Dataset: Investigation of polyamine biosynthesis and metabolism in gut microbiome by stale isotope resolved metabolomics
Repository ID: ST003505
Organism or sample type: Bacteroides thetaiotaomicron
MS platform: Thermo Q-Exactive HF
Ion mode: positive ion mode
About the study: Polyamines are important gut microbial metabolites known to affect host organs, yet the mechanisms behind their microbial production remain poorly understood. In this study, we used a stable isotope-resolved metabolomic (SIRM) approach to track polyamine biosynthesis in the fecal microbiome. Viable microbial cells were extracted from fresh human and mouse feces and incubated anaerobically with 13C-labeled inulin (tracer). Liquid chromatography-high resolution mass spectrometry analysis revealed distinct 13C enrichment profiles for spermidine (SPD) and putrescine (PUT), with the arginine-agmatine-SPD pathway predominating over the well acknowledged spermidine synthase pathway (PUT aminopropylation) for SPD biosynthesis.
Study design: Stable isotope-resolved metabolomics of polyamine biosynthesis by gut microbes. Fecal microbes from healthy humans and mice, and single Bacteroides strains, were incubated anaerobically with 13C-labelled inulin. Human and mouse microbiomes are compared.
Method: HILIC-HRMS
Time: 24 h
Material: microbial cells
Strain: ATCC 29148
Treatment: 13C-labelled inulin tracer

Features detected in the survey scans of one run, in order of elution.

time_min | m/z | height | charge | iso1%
3.58 | 86.0970 | 2.3e6 | 1 | 7
3.58 | 503.4209 | 5.5e5 | - | -
3.58 | 242.1500 | 2.2e5 | - | -
3.59 | 167.0896 | 9.6e5 | - | -
3.59 | 134.0813 | 4.8e5 | - | -
3.60 | 199.1079 | 1.7e6 | 1 | 10
3.60 | 269.1609 | 7.1e5 | 1 | 12
3.60 | 329.1822 | 1.9e5 | - | -
3.61 | 86.0970 | 2.7e6 | - | -
3.61 | 155.0816 | 2.2e6 | 1 | 9
3.61 | 209.1035 | 2.1e6 | - | -
3.61 | 237.1347 | 1.2e6 | 1 | 13
3.61 | 258.1102 | 7.9e5 | - | -
3.61 | 150.0585 | 7.6e5 | - | -
3.61 | 185.0922 | 6.4e5 | - | -
3.61 | 326.1824 | 2.3e5 | - | -
3.62 | 251.1503 | 2.3e6 | 1 | 13
3.62 | 162.1126 | 7.7e5 | - | -
3.62 | 139.0503 | 3.6e5 | - | -
3.62 | 158.0635 | 3.2e5 | - | -
3.62 | 157.0973 | 2.2e5 | - | -
3.63 | 123.0556 | 8.2e5 | - | -
3.63 | 298.0970 | 2.2e5 | - | -
3.63 | 392.2879 | 2.2e5 | - | -
3.64 | 86.0971 | 2.2e6 | - | -
3.64 | 170.0813 | 3.5e5 | - | -
3.64 | 210.1067 | 2.2e5 | - | -
3.64 | 143.0817 | 2.1e5 | - | -
3.65 | 268.1042 | 3.1e5 | - | -
3.65 | 114.0666 | 2.6e5 | - | -
3.65 | 241.1548 | 2.3e5 | - | -
3.66 | 228.1345 | 2.6e5 | - | -
3.69 | 168.0691 | 1.9e5 | - | -
3.70 | 391.2843 | 6.7e5 | - | -
3.70 | 382.3781 | 4.1e5 | - | -
3.72 | 389.1120 | 2.9e5 | - | -
3.74 | 141.1136 | 2.7e5 | - | -
3.77 | 107.0707 | 1.1e6 | - | -
3.77 | 113.1077 | 1.9e5 | - | -
3.80 | 86.0970 | 1.4e6 | - | -
3.82 | 98.0606 | 3.1e5 | - | -
3.82 | 205.1437 | 2.7e5 | - | -
3.83 | 180.1596 | 2.2e6 | - | -
3.83 | 107.0707 | 1.1e6 | - | -
3.83 | 208.1909 | 6.0e5 | 1 | 14
3.83 | 436.3423 | 2.9e5 | - | -
3.83 | 462.1466 | 2.8e5 | 1 | 41
3.83 | 612.1837 | 2.2e5 | - | -
3.84 | 89.0603 | 5.7e5 | - | -
3.89 | 290.2691 | 8.0e5 | 1 | 17
3.89 | 158.1541 | 2.6e5 | - | -
3.90 | 538.1640 | 6.2e5 | 1 | 36
3.90 | 304.1757 | 2.8e5 | - | -
3.91 | 60.0452 | 8.4e5 | - | -
3.91 | 610.1844 | 5.9e5 | - | -
3.92 | 231.1705 | 2.3e6 | 1 | 13
3.94 | 107.0707 | 1.1e6 | 1 | 5
3.97 | 195.1230 | 2.8e5 | - | -
3.97 | 174.1279 | 2.0e5 | - | -
3.98 | 437.4103 | 8.0e5 | 1 | 34
3.98 | 425.4103 | 6.9e5 | 1 | 35
3.98 | 171.1493 | 6.5e5 | - | -
3.98 | 181.1628 | 2.2e5 | - | -
3.99 | 262.2379 | 2.1e6 | 1 | 15
3.99 | 536.1657 | 1.9e6 | 1 | 52
3.99 | 244.1909 | 7.0e5 | 1 | 15
3.99 | 144.9823 | 5.6e5 | - | -
3.99 | 130.0865 | 4.8e5 | - | -
3.99 | 451.4260 | 4.6e5 | 1 | 37
3.99 | 611.1851 | 3.2e5 | - | -
3.99 | 73.0767 | 2.2e5 | - | -
3.99 | 306.2639 | 2.1e5 | - | -
3.99 | 170.0966 | 2.1e5 | - | -
4.00 | 328.2231 | 5.8e5 | - | -
4.00 | 122.0967 | 3.5e5 | - | -
4.00 | 187.1265 | 2.5e5 | - | -
4.00 | 136.0217 | 2.0e5 | - | -
4.02 | 102.1282 | 1.9e6 | - | -
4.02 | 168.1232 | 3.4e5 | - | -
4.03 | 111.0921 | 3.2e5 | - | -
4.03 | 271.2382 | 2.3e5 | - | -
4.05 | 221.6716 | 1.4e6 | 2 | 18
4.05 | 158.0636 | 2.3e5 | - | -
4.06 | 385.2447 | 1.1e6 | - | -
4.06 | 151.0966 | 8.2e5 | - | -
4.06 | 249.1270 | 6.8e5 | - | -
4.06 | 416.3559 | 5.5e5 | 1 | 32
4.06 | 332.2179 | 3.9e5 | - | -
4.06 | 274.1916 | 3.6e5 | - | -
4.06 | 439.2915 | 2.5e5 | - | -
4.06 | 652.4030 | 2.3e5 | 1 | 43
4.06 | 433.2660 | 2.2e5 | - | -
4.06 | 299.1490 | 2.1e5 | - | -
4.07 | 219.2149 | 1.6e6 | 1 | 6
4.07 | 477.2711 | 1.2e6 | 1 | 27
4.07 | 261.1234 | 7.2e5 | 1 | 18
4.07 | 441.3325 | 6.8e5 | - | -
4.07 | 318.2025 | 3.7e5 | - | -
4.07 | 426.2024 | 3.7e5 | - | -
4.07 | 411.2605 | 3.5e5 | - | -
